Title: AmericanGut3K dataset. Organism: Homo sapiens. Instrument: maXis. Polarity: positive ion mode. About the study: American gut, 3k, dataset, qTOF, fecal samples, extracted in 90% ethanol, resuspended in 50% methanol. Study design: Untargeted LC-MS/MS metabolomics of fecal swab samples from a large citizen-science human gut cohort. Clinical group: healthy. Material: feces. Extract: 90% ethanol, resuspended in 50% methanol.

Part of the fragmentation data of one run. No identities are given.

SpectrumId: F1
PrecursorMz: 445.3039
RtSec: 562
mzs: [100.9999, 113.1294, 150.9705, 152.0611, 161.0689, 177.1107, 233.0595, 277.0942, 279.8422, 301.1884, 363.0099, 364.2514, 391.1552, 407.7991, 409.1773, 443.3032, 443.3320, 445.2994]
intensities: [121, 151, 128, 121, 132, 136, 177, 113, 109, 151, 121, 196, 113, 128, 117, 362, 373, 999]

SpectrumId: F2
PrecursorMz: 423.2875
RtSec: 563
mzs: [146.9807, 161.0701, 174.0705, 175.0360, 177.1127, 187.9252, 190.0325, 223.1121, 227.2038, 255.1247, 255.2253, 256.1235, 321.1549, 322.1405, 365.1051, 409.1716, 421.2328, 423.2881]
intensities: [47, 53, 83, 50, 69, 49, 49, 62, 92, 46, 66, 49, 100, 69, 70, 74, 999, 452]

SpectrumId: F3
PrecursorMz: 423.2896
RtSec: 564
mzs: [221.0533, 249.2166, 255.2310, 265.1572, 287.1648, 321.1438, 421.1442, 421.2317, 423.2867]
intensities: [43, 31, 74, 65, 31, 107, 86, 999, 441]

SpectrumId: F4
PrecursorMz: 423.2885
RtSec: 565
mzs: [117.0584, 146.9831, 195.1205, 207.0502, 210.0609, 210.9631, 221.0350, 225.0004, 227.2101, 231.1441, 277.0888, 321.1429, 340.9913, 377.3341, 379.2910, 400.7039, 421.1429, 421.2320]
intensities: [42, 122, 40, 36, 36, 37, 40, 49, 39, 39, 65, 128, 42, 73, 38, 64, 42, 999]

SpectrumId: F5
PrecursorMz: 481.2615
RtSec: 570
mzs: [98.9853, 162.9150, 235.0272, 243.1619, 274.2697, 298.0929, 304.1460, 316.2068, 332.9747, 337.8413, 359.2524, 381.3390, 421.2450, 435.9659, 464.2851, 479.2673, 479.3225, 481.2620]
intensities: [91, 61, 69, 57, 61, 61, 65, 59, 67, 67, 59, 61, 57, 77, 55, 142, 336, 999]

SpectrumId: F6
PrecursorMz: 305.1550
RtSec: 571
mzs: [140.0719, 158.9675, 172.9482, 177.9154, 180.1013, 184.0240, 192.9108, 197.9198, 200.9851, 203.0943, 211.9371, 212.2320, 217.1065, 217.1944, 258.9067, 300.9789, 303.1328, 305.1574]
intensities: [29, 28, 25, 32, 25, 22, 23, 32, 31, 39, 45, 70, 24, 39, 23, 25, 23, 999]

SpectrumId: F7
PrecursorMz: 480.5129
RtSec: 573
mzs: [80.9499, 87.0467, 98.9850, 164.9171, 213.1745, 250.9823, 285.2947, 308.0559, 310.2241, 334.9953, 351.1746, 403.2169, 436.3795, 439.8476, 440.2566, 457.5471, 466.3814, 480.5170]
intensities: [38, 62, 96, 45, 47, 68, 43, 49, 50, 39, 76, 55, 49, 39, 47, 38, 42, 999]

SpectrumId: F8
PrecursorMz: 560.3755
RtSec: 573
mzs: [88.0519, 190.9098, 201.1234, 266.2851, 282.2806, 457.2751, 473.2737, 479.3204, 491.3036, 492.3337, 509.3191, 511.0157, 514.0292, 515.3296, 516.1617, 516.3125, 529.2136, 557.3710]
intensities: [626, 626, 596, 492, 656, 924, 492, 671, 895, 507, 492, 536, 507, 879, 522, 999, 567, 999]

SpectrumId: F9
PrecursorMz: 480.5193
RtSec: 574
mzs: [89.0586, 136.0978, 148.1137, 166.0984, 175.1334, 178.1198, 186.1835, 242.2470, 256.2670, 285.3045, 341.2305, 400.7283, 419.2571, 421.2446, 462.9572, 465.3921, 472.3474, 480.5153]
intensities: [58, 51, 51, 53, 53, 53, 56, 53, 88, 56, 55, 58, 63, 77, 58, 56, 56, 999]

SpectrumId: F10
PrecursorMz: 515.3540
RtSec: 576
mzs: [85.1011, 89.0617, 147.0428, 163.0622, 190.9028, 252.2764, 283.2720, 290.8211, 304.9744, 357.1464, 391.7364, 496.3882, 512.4943, 513.1584, 513.3258, 513.3853, 513.4284, 515.3557]
intensities: [62, 82, 64, 78, 69, 94, 80, 133, 71, 64, 64, 85, 82, 87, 203, 64, 85, 999]

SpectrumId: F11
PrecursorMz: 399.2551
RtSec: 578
mzs: [101.0926, 109.0623, 137.0052, 149.1369, 199.0716, 237.9774, 243.1248, 261.0495, 296.2911, 299.1546, 300.1627, 311.2913, 353.2393, 356.2563, 359.2796, 368.2978, 397.2964, 399.2560]
intensities: [95, 102, 99, 99, 999, 116, 119, 140, 215, 815, 249, 136, 99, 112, 95, 109, 160, 750]

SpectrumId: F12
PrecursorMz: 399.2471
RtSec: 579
mzs: [80.9472, 101.0954, 116.9900, 123.0820, 125.0346, 182.9901, 199.0748, 225.0941, 265.9030, 296.2965, 299.1609, 312.0451, 312.3099, 360.0058, 383.2465, 397.2601, 397.2916, 399.2467]
intensities: [178, 175, 91, 113, 120, 116, 310, 242, 107, 197, 659, 94, 100, 110, 210, 110, 103, 999]

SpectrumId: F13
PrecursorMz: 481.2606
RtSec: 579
mzs: [89.0620, 124.9345, 137.1311, 163.0293, 211.0110, 219.1823, 227.1997, 240.9669, 267.2421, 276.1588, 358.2588, 420.5036, 420.9714, 465.3877, 466.3867, 467.7897, 479.3220, 481.2627]
intensities: [60, 39, 35, 42, 38, 72, 39, 47, 34, 37, 39, 42, 37, 53, 55, 44, 279, 999]

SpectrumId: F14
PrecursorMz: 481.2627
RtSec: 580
mzs: [87.0452, 90.0927, 107.9674, 115.0780, 134.0893, 155.0808, 195.0087, 256.2707, 284.3019, 312.1386, 374.0953, 421.1817, 459.3088, 478.3786, 479.2128, 479.2426, 479.3249, 481.2640]
intensities: [52, 33, 32, 37, 31, 42, 36, 62, 32, 38, 38, 31, 37, 39, 45, 34, 248, 999]

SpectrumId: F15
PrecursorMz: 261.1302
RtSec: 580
mzs: [78.9241, 124.0849, 152.9865, 174.0716, 179.1300, 180.0536, 191.1037, 203.0316, 217.9549, 220.8990, 220.9221, 226.1536, 237.9296, 254.9338, 259.1133, 261.1298]
intensities: [25, 27, 28, 36, 27, 22, 17, 29, 35, 26, 50, 26, 19, 36, 27, 999]

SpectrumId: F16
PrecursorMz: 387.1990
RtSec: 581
mzs: [101.1169, 118.0895, 133.0918, 207.0763, 289.2731, 324.3249, 328.7220, 341.1917, 342.2016, 357.2700, 357.7661, 366.8298, 371.2262, 372.2155, 385.2610, 385.2859, 385.3955, 387.2000]
intensities: [72, 66, 59, 50, 42, 135, 73, 156, 127, 42, 42, 44, 139, 47, 164, 174, 70, 999]

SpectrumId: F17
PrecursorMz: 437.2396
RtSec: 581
mzs: [85.1008, 98.9839, 101.0991, 116.9952, 157.0782, 161.0637, 227.2012, 267.1694, 275.1520, 320.9578, 321.1396, 331.2206, 337.1502, 380.2286, 391.2467, 434.8125, 435.2127, 437.2369]
intensities: [76, 999, 43, 49, 42, 35, 32, 65, 63, 32, 50, 34, 47, 36, 34, 35, 107, 989]

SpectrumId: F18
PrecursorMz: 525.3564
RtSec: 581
mzs: [87.0453, 127.1492, 190.9034, 208.9160, 227.2065, 249.1544, 255.2314, 270.2754, 309.6797, 324.2578, 473.5290, 507.4223, 509.4065, 509.4987, 522.5957, 523.3043, 523.5978, 525.3574]
intensities: [232, 321, 630, 333, 446, 196, 238, 196, 196, 315, 262, 262, 262, 214, 916, 220, 410, 999]

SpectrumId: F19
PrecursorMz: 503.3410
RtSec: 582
mzs: [90.0930, 139.0539, 147.1080, 189.0526, 222.0838, 229.0030, 232.1125, 251.0733, 255.2376, 399.1099, 399.2288, 408.2888, 457.2751, 486.2233, 500.3671, 501.3281, 501.3658, 503.3392]
intensities: [219, 340, 272, 227, 212, 257, 212, 303, 772, 242, 235, 363, 446, 227, 348, 363, 878, 999]

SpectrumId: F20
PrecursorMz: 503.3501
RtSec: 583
mzs: [102.0674, 107.9661, 149.0092, 152.0646, 165.9144, 182.0748, 204.0722, 204.8851, 287.1744, 323.2103, 349.2456, 353.1524, 435.1088, 437.3102, 447.0233, 457.2730, 485.7450, 501.3716]
intensities: [200, 284, 226, 200, 219, 239, 219, 226, 206, 458, 206, 239, 232, 232, 213, 309, 200, 999]

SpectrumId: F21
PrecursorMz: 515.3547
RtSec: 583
mzs: [85.1032, 90.9795, 119.0848, 242.2855, 251.0829, 256.2697, 258.2805, 294.9421, 372.8149, 411.2433, 478.8167, 507.4401, 512.4095, 512.5196, 513.3480, 513.4033, 513.5104, 515.3534]
intensities: [68, 60, 63, 53, 56, 58, 56, 60, 63, 60, 68, 94, 56, 131, 65, 75, 79, 999]

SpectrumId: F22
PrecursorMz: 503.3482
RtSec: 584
mzs: [89.0570, 166.0767, 251.0847, 255.2373, 301.1781, 333.0831, 333.2195, 348.2144, 350.9418, 375.7269, 395.7271, 409.1118, 457.2700, 457.3003, 500.9270, 501.3286, 501.3761, 503.3542]
intensities: [241, 248, 201, 348, 268, 208, 235, 201, 241, 221, 214, 201, 355, 255, 295, 972, 999, 925]

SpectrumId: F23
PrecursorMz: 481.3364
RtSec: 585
mzs: [96.0204, 168.0263, 193.1244, 227.2062, 259.0022, 277.1017, 287.0902, 288.1700, 291.0729, 311.1330, 323.2249, 347.1536, 371.2702, 414.9751, 444.1965, 478.4998, 479.3264, 481.3333]
intensities: [113, 123, 100, 109, 96, 93, 109, 136, 93, 109, 156, 123, 119, 103, 96, 106, 999, 468]

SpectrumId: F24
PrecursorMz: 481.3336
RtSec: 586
mzs: [123.0540, 133.0828, 133.1045, 162.9992, 165.0658, 174.0549, 196.0862, 254.9698, 277.0884, 347.1528, 393.2802, 421.2195, 438.9740, 459.2278, 465.3780, 479.2441, 479.3188, 481.3272]
intensities: [311, 179, 179, 205, 238, 192, 271, 172, 192, 192, 185, 212, 212, 278, 179, 232, 900, 999]

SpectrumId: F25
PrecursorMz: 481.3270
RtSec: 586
mzs: [80.9451, 101.0971, 107.9686, 133.1020, 196.0858, 227.2020, 257.0370, 265.2194, 277.0971, 311.1314, 316.9532, 321.1158, 402.9871, 461.8446, 467.3595, 479.2408, 479.3237, 481.3296]
intensities: [125, 113, 133, 133, 137, 281, 125, 129, 125, 152, 140, 109, 144, 109, 183, 226, 999, 843]

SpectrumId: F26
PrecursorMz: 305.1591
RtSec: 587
mzs: [149.1018, 172.0960, 186.8858, 202.8968, 212.2384, 213.2348, 214.8182, 218.9138, 220.9153, 243.9172, 245.0740, 259.9381, 261.1052, 270.1667, 285.2101, 303.1453, 303.1869, 305.1576]
intensities: [21, 25, 18, 41, 28, 18, 27, 20, 23, 25, 19, 21, 24, 32, 20, 31, 25, 999]

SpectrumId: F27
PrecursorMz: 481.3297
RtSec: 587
mzs: [155.0907, 174.0720, 184.9787, 227.1991, 277.1059, 283.1844, 292.2100, 310.0573, 321.8203, 407.1966, 429.3029, 438.9041, 447.3286, 478.2007, 479.1324, 479.2375, 479.3257, 481.3333]
intensities: [186, 162, 124, 343, 143, 124, 148, 157, 176, 166, 224, 128, 128, 214, 148, 238, 999, 714]

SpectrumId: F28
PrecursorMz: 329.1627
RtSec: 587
mzs: [80.9479, 87.0465, 90.9748, 119.9550, 160.0552, 162.9044, 174.8991, 187.2302, 208.9787, 252.9114, 267.1875, 277.0995, 285.1593, 310.3094, 311.1765, 316.7096, 327.3805, 329.1589]
intensities: [76, 93, 60, 90, 71, 60, 71, 76, 96, 57, 109, 106, 82, 126, 101, 87, 93, 999]

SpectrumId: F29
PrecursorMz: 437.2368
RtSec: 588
mzs: [87.0464, 98.9556, 98.9841, 206.8765, 321.1481, 435.2125, 437.2368]
intensities: [33, 25, 756, 28, 91, 83, 999]

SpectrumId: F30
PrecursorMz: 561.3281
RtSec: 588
mzs: [83.0861, 171.1368, 226.9476, 281.2970, 282.2758, 310.3176, 324.1146, 330.2271, 411.2621, 452.3001, 515.3262, 543.3050, 549.9625, 558.5192, 559.3780, 559.4719, 559.5205, 561.3240]
intensities: [50, 50, 67, 81, 109, 104, 45, 53, 109, 61, 70, 79, 59, 64, 935, 54, 308, 999]

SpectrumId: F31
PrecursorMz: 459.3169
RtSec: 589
mzs: [152.9937, 254.0493, 282.9085, 300.0448, 326.0097, 327.2082, 331.0157, 347.1940, 349.0844, 359.7356, 362.1413, 374.0960, 399.2638, 416.9745, 417.3057, 457.2659, 457.3488, 459.3179]
intensities: [47, 57, 47, 52, 47, 55, 53, 65, 48, 47, 50, 50, 50, 88, 50, 166, 506, 999]

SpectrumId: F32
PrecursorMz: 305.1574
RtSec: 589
mzs: [80.0462, 80.9527, 113.0624, 148.9334, 172.0171, 192.9164, 202.8874, 212.2362, 223.9129, 225.9067, 236.1222, 239.9140, 265.3315, 274.1373, 280.9028, 284.1129, 303.1400, 305.1554]
intensities: [20, 21, 23, 37, 22, 32, 29, 30, 18, 23, 30, 24, 21, 36, 21, 19, 84, 999]

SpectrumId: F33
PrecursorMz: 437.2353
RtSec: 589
mzs: [98.9842, 115.0744, 116.9937, 128.0326, 156.9937, 190.8767, 227.2045, 252.0786, 293.1283, 321.1453, 355.1626, 377.2318, 416.0201, 417.7984, 425.8653, 434.7707, 435.2128, 437.2364]
intensities: [928, 32, 69, 39, 30, 32, 30, 31, 37, 100, 32, 33, 45, 38, 48, 32, 130, 999]

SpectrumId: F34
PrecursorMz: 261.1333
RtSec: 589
mzs: [80.9486, 84.9602, 125.0054, 148.0204, 186.0615, 205.0737, 205.1206, 222.9054, 256.9476, 257.0070, 259.1640]
intensities: [604, 628, 860, 581, 442, 767, 465, 395, 535, 999, 372]

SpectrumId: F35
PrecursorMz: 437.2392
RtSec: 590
mzs: [98.9838, 116.9927, 135.1132, 146.9695, 226.8899, 227.2005, 251.0832, 267.1743, 268.9674, 304.7121, 321.1464, 343.1028, 350.9377, 372.7556, 404.4531, 415.3213, 435.2158, 437.2367]
intensities: [805, 50, 36, 37, 35, 52, 40, 71, 32, 34, 137, 36, 46, 49, 36, 34, 122, 999]

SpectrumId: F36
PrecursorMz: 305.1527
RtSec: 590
mzs: [80.9476, 91.0505, 100.0759, 108.0437, 138.9877, 149.0643, 191.0950, 192.9113, 202.8948, 211.9373, 212.2354, 237.9229, 241.9262, 303.1398]
intensities: [562, 531, 718, 780, 936, 687, 656, 593, 656, 624, 812, 999, 562, 968]

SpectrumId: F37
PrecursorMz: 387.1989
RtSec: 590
mzs: [89.0654, 133.0865, 171.0124, 265.8641, 297.1445, 298.9707, 320.8698, 331.2123, 341.1988, 347.2254, 365.7232, 366.6782, 371.0451, 385.2112, 385.2563, 385.2909, 385.3719, 387.1983]
intensities: [64, 92, 61, 43, 41, 41, 56, 67, 110, 61, 79, 51, 56, 63, 201, 216, 87, 999]

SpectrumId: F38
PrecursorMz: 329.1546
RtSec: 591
mzs: [82.9403, 90.9776, 135.1167, 165.1201, 184.8886, 186.2283, 213.9931, 219.1961, 240.2652, 241.1483, 267.1374, 275.7305, 284.8060, 287.2356, 311.0917, 327.2461, 327.3849, 329.1560]
intensities: [110, 166, 91, 103, 103, 116, 91, 88, 175, 88, 116, 113, 110, 91, 125, 128, 363, 999]

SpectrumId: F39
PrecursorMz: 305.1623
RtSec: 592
mzs: [91.0563, 122.1059, 132.9868, 151.0016, 156.8885, 170.0304, 186.1146, 187.0303, 202.8977, 212.2286, 230.1129, 262.9942, 263.1583, 285.2935, 296.3419, 303.1376, 303.1818, 305.1578]
intensities: [22, 27, 32, 26, 26, 24, 26, 30, 22, 57, 20, 32, 35, 22, 25, 74, 74, 999]

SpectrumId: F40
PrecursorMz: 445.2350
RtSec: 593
mzs: [145.0786, 155.1034, 166.0984, 177.0331, 228.9480, 252.2376, 280.1310, 359.0310, 359.3035, 399.2345, 400.2959, 409.1808, 442.3049, 442.3502, 443.1957, 443.2542, 443.2941, 443.3316]
intensities: [243, 122, 223, 132, 122, 122, 157, 132, 243, 492, 152, 162, 198, 162, 193, 213, 872, 999]

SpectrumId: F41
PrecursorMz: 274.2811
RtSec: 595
mzs: [88.0765, 89.0786, 106.9533, 134.0838, 176.1228, 203.1189]
intensities: [999, 856, 832, 761, 428, 951]

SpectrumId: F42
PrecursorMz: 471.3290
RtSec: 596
mzs: [82.9523, 219.0255, 261.0489, 315.1859, 334.1644, 369.3409, 381.1838, 393.3363, 400.9871, 423.1963, 440.9163, 451.3508, 452.3681, 468.9582, 469.2129, 469.3080, 469.3564, 471.3297]
intensities: [63, 77, 64, 48, 41, 54, 44, 63, 44, 49, 53, 40, 41, 41, 41, 51, 69, 999]

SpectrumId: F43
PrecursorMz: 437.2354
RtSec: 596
mzs: [80.9883, 87.0470, 98.9850, 100.9896, 116.9949, 158.0125, 244.9575, 300.9840, 317.2081, 321.1448, 322.1519, 373.8337, 379.2069, 413.2103, 421.3433, 432.3372, 435.2094, 437.2362]
intensities: [21, 56, 634, 21, 53, 21, 22, 23, 43, 103, 34, 23, 21, 25, 33, 26, 172, 999]

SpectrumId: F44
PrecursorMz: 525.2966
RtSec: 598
mzs: [87.0439, 114.0819, 124.0889, 130.1622, 190.9017, 202.1034, 269.1165, 282.2779, 288.9121, 338.2019, 359.1649, 394.0835, 399.2350, 501.3325, 522.5949, 522.9164, 523.3270, 523.6038]
intensities: [452, 368, 421, 379, 347, 379, 347, 505, 336, 484, 336, 484, 379, 536, 999, 368, 389, 400]

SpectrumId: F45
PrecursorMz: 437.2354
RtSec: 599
mzs: [87.0435, 98.9844, 116.9958, 314.2578, 321.1454, 335.1238, 405.2015, 435.2134, 437.2352]
intensities: [32, 907, 123, 33, 87, 51, 28, 116, 999]

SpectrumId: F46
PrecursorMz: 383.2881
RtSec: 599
mzs: [83.0882, 87.0442, 98.0976, 117.9975, 128.0784, 158.1885, 204.1409, 264.7059, 291.2124, 298.9106, 319.2158, 321.1846, 350.2759, 350.7752, 362.2736, 380.9883, 381.1434, 381.1801]
intensities: [977, 999, 651, 651, 630, 651, 608, 868, 673, 651, 608, 608, 760, 738, 651, 847, 673, 825]

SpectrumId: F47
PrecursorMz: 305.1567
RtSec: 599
mzs: [82.9424, 83.0485, 113.0544, 153.0074, 182.0810, 189.0750, 220.9133, 232.0024, 236.9913, 269.1936, 280.9091, 286.9396, 303.1407, 305.1566]
intensities: [21, 30, 27, 25, 24, 26, 18, 24, 25, 28, 17, 19, 25, 999]

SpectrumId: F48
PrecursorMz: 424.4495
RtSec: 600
mzs: [90.9770, 107.9696, 117.0912, 148.1243, 157.0980, 162.9668, 200.2002, 259.0942, 323.1599, 364.0695, 365.1018, 377.3116, 379.3361, 400.0064, 412.8619, 422.1772, 422.2342, 424.4538]
intensities: [224, 220, 95, 146, 142, 115, 135, 102, 105, 156, 132, 119, 139, 119, 102, 146, 941, 999]

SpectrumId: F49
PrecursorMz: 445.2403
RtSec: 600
mzs: [87.0460, 107.9571, 191.0269, 193.0565, 207.1087, 213.1153, 237.1109, 310.1567, 339.2102, 342.1371, 397.1596, 398.6917, 399.2324, 400.2474, 443.1196, 443.3378, 443.4472, 445.2406]
intensities: [56, 75, 60, 62, 66, 73, 68, 60, 56, 56, 88, 79, 167, 56, 62, 648, 77, 999]

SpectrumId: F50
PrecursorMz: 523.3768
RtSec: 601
mzs: [124.9375, 133.0835, 175.0270, 197.0894, 203.1835, 252.2737, 296.3235, 319.2687, 322.2370, 479.3230, 479.4257, 490.1534, 503.3062, 507.4204, 509.3979, 519.3512, 521.3306, 523.3785]
intensities: [147, 215, 135, 131, 147, 159, 135, 159, 147, 426, 191, 131, 139, 275, 199, 135, 275, 999]

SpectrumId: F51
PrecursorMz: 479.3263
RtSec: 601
mzs: [138.9072, 149.1299, 187.1413, 189.1870, 257.2564, 287.2627, 311.1318, 319.1874, 324.1468, 375.1772, 386.2267, 411.1935, 413.2547, 438.9573, 451.1300, 458.4278, 464.4882, 479.3260]
intensities: [42, 47, 42, 87, 56, 52, 161, 70, 66, 51, 61, 47, 45, 44, 59, 44, 54, 999]

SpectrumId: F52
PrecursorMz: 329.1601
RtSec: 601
mzs: [90.9790, 158.9598, 186.2241, 207.1187, 211.8632, 213.1496, 240.2695, 272.1875, 273.1599, 283.1511, 284.9258, 298.9593, 306.2564, 313.1782, 327.1703, 327.2094, 327.3781, 329.1574]
intensities: [145, 82, 61, 107, 76, 82, 61, 54, 84, 176, 66, 115, 71, 74, 82, 71, 110, 999]

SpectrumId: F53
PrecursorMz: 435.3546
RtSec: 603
mzs: [85.1001, 98.9843, 116.9957, 146.9831, 219.1101, 267.1707, 337.6921, 355.2897, 404.8111, 425.3741, 433.2694]
intensities: [38, 999, 47, 40, 34, 74, 52, 48, 31, 30, 54]

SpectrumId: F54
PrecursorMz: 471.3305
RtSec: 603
mzs: [80.9496, 89.0580, 133.0825, 138.9028, 246.1107, 302.2023, 302.9500, 304.9812, 308.1681, 308.2823, 328.2859, 354.9260, 404.9560, 424.8568, 452.3222, 468.2638, 469.3342, 471.3319]
intensities: [41, 50, 51, 43, 45, 46, 53, 43, 48, 57, 64, 46, 41, 70, 55, 57, 103, 999]

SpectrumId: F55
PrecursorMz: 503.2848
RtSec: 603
mzs: [96.9170, 121.0671, 165.9337, 203.1214, 307.1905, 327.8591, 333.0146, 337.2319, 445.3160, 457.2754, 462.2112, 473.2597, 486.9930, 496.4745, 500.3203, 501.3463, 501.3676, 503.2868]
intensities: [37, 34, 45, 47, 37, 41, 44, 56, 36, 99, 42, 36, 35, 38, 57, 162, 151, 999]

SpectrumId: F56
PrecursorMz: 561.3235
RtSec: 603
mzs: [167.0678, 220.7731, 229.8601, 237.1145, 268.2881, 282.2712, 299.2550, 310.3111, 316.8027, 457.2683, 470.3263, 475.9161, 491.3173, 509.3400, 515.3275, 559.3792, 559.5233, 561.3251]
intensities: [61, 56, 89, 54, 63, 54, 58, 85, 56, 58, 54, 59, 80, 71, 117, 795, 490, 999]

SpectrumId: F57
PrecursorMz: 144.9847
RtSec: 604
mzs: [121.9657, 123.9645, 131.9626, 144.9808]
intensities: [999, 84, 228, 288]

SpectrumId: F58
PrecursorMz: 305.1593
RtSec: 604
mzs: [80.9460, 90.9775, 91.0575, 113.0604, 138.9069, 139.9996, 184.8853, 196.0820, 212.2475, 213.2437, 218.1585, 220.9062, 238.9212, 288.2029, 303.1302, 303.1559, 305.1562]
intensities: [17, 26, 22, 32, 23, 29, 16, 43, 27, 19, 20, 17, 21, 16, 36, 44, 999]

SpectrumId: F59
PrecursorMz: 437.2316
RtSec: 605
mzs: [98.9847, 107.9681, 146.9862, 175.1499, 192.0674, 198.9922, 252.9700, 255.1011, 297.0550, 321.1433, 322.1677, 335.1606, 380.1924, 399.1294, 435.1375, 435.2085, 435.2662, 437.2372]
intensities: [850, 77, 61, 31, 37, 31, 31, 34, 28, 121, 34, 26, 40, 33, 30, 71, 26, 999]

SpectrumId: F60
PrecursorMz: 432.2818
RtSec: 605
mzs: [89.0578, 98.9830, 115.0747, 116.9947, 133.0885, 163.9370, 204.9499, 267.1750, 321.1401, 321.2354, 335.1284, 350.1458, 372.1930, 381.7714, 415.2028, 415.2528, 430.3292, 430.4003]
intensities: [126, 999, 172, 101, 211, 97, 97, 237, 169, 107, 136, 110, 117, 107, 101, 237, 133, 114]

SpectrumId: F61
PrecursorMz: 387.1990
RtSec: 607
mzs: [89.0554, 133.0858, 240.9160, 245.8855, 250.9406, 254.9326, 275.1246, 305.9901, 337.2020, 341.1929, 345.2632, 347.2714, 368.2676, 371.2263, 372.2276, 385.1857, 385.2545, 387.1976]
intensities: [73, 40, 44, 48, 62, 38, 55, 51, 57, 122, 40, 57, 63, 208, 44, 54, 289, 999]

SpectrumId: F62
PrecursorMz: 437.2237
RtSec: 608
mzs: [97.1041, 98.9840, 117.0000, 135.0048, 135.1177, 202.0464, 267.1178, 321.1431, 344.1452, 349.1916, 367.7842, 371.0753, 374.9900, 390.0514, 403.3378, 421.3712, 435.2130, 435.2674]
intensities: [38, 999, 68, 32, 43, 31, 35, 99, 32, 32, 34, 32, 35, 49, 33, 64, 122, 46]

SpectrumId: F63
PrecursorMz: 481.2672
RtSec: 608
mzs: [107.9677, 124.9384, 140.0736, 184.8959, 188.9066, 283.2551, 291.0373, 311.1363, 311.1822, 312.3047, 330.9364, 365.1007, 437.1320, 438.4371, 479.2617, 479.3234, 479.4970, 481.2629]
intensities: [68, 57, 59, 64, 84, 57, 73, 272, 53, 69, 52, 57, 48, 59, 52, 723, 64, 999]

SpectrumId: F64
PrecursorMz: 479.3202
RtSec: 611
mzs: [80.9495, 115.0807, 124.9409, 198.9408, 217.0514, 242.2867, 248.1032, 251.0868, 349.2624, 367.3434, 406.7611, 410.8552, 415.1282, 421.2458, 433.9745, 448.1979, 459.2158, 479.3251]
intensities: [57, 55, 178, 57, 61, 52, 59, 57, 59, 66, 80, 71, 71, 57, 52, 78, 53, 999]

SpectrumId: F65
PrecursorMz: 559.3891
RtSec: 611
mzs: [87.0451, 89.0648, 170.1371, 188.9591, 195.1382, 282.2782, 315.0511, 320.8970, 322.2395, 420.0276, 431.2916, 462.9762, 489.3550, 515.3261, 556.3700, 557.3618, 557.4218, 559.3865]
intensities: [65, 60, 75, 54, 83, 57, 58, 62, 52, 55, 55, 60, 52, 76, 109, 62, 122, 999]

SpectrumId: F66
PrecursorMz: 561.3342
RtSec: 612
mzs: [117.0921, 125.0887, 136.9320, 222.9702, 242.9785, 282.2829, 311.3178, 367.2522, 369.2278, 395.2427, 401.2211, 473.2822, 479.3205, 515.3142, 558.3726, 559.2244, 559.3819, 559.5146]
intensities: [47, 46, 58, 47, 53, 90, 68, 50, 44, 52, 47, 44, 56, 146, 74, 61, 999, 474]

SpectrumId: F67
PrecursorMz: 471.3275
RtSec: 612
mzs: [99.1119, 115.9974, 118.9229, 133.0980, 212.0076, 239.1466, 272.0510, 283.1688, 310.2921, 328.1576, 405.1885, 468.4180, 468.8846, 469.1606, 469.2937, 469.3202, 469.4577, 471.3304]
intensities: [54, 47, 36, 36, 38, 38, 36, 47, 42, 36, 43, 39, 39, 57, 38, 38, 45, 999]

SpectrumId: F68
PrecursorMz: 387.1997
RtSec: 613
mzs: [133.0774, 164.0249, 220.0704, 220.9324, 224.9638, 260.0160, 268.9993, 283.2608, 295.1928, 319.1646, 321.9195, 327.1862, 341.1971, 371.2318, 373.2238, 385.2526, 385.2922, 387.1996]
intensities: [28, 30, 30, 72, 47, 37, 39, 29, 34, 34, 34, 56, 137, 129, 29, 373, 142, 999]

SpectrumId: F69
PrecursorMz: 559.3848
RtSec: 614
mzs: [80.9506, 88.0475, 118.0609, 162.0845, 258.1083, 277.1086, 324.2762, 330.8452, 421.2144, 437.2117, 492.5640, 501.3153, 504.9998, 556.3707, 556.4060, 557.4053, 557.5875, 559.3778]
intensities: [79, 53, 92, 65, 57, 67, 69, 61, 57, 57, 53, 59, 102, 90, 167, 90, 63, 999]

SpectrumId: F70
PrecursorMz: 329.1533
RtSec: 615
mzs: [133.9788, 166.1635, 192.0508, 195.1583, 211.8828, 236.9657, 240.1978, 255.1540, 257.9221, 265.8158, 267.9379, 283.1535, 285.2267, 304.1855, 327.1252, 327.1612, 327.2057, 327.3837]
intensities: [139, 233, 197, 248, 182, 197, 241, 175, 139, 299, 139, 226, 160, 175, 211, 153, 241, 999]

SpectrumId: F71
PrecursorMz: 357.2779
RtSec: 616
mzs: [95.0865, 189.0134, 198.8841, 213.0072, 218.9295, 221.8296, 237.1372, 252.0802, 288.9243, 288.9546, 305.1448, 315.1879, 325.1865, 340.3407, 345.2603, 355.1317, 355.2466, 355.2818]
intensities: [183, 163, 116, 170, 177, 156, 143, 211, 265, 170, 217, 156, 204, 122, 238, 197, 557, 999]

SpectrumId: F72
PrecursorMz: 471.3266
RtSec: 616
mzs: [85.0980, 97.0288, 122.1002, 141.1044, 171.1385, 174.9943, 283.1687, 327.2173, 401.9396, 411.2271, 437.3261, 451.3737, 468.3781, 469.1975, 469.3058, 469.3309, 469.3949, 471.3278]
intensities: [50, 77, 56, 48, 54, 60, 64, 62, 66, 48, 66, 48, 75, 64, 46, 60, 75, 999]

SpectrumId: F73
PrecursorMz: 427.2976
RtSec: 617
mzs: [90.9772, 95.0851, 105.0663, 121.0157, 195.1031, 202.0882, 206.8914, 238.0282, 258.8805, 259.1022, 274.8910, 299.9547, 324.3207, 356.8716, 357.2280, 385.2305, 424.3430, 427.3031]
intensities: [37, 41, 50, 49, 50, 50, 52, 49, 40, 35, 55, 35, 37, 37, 37, 55, 46, 999]

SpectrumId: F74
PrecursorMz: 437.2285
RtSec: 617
mzs: [98.9833, 104.9919, 116.9942, 124.1222, 135.1253, 169.1980, 203.1327, 222.8752, 273.1702, 287.1749, 321.1411, 336.0770, 377.2413, 378.9625, 389.0158, 416.0169, 423.3374, 435.2128]
intensities: [999, 43, 126, 47, 71, 54, 92, 45, 54, 48, 62, 50, 61, 62, 47, 45, 50, 197]
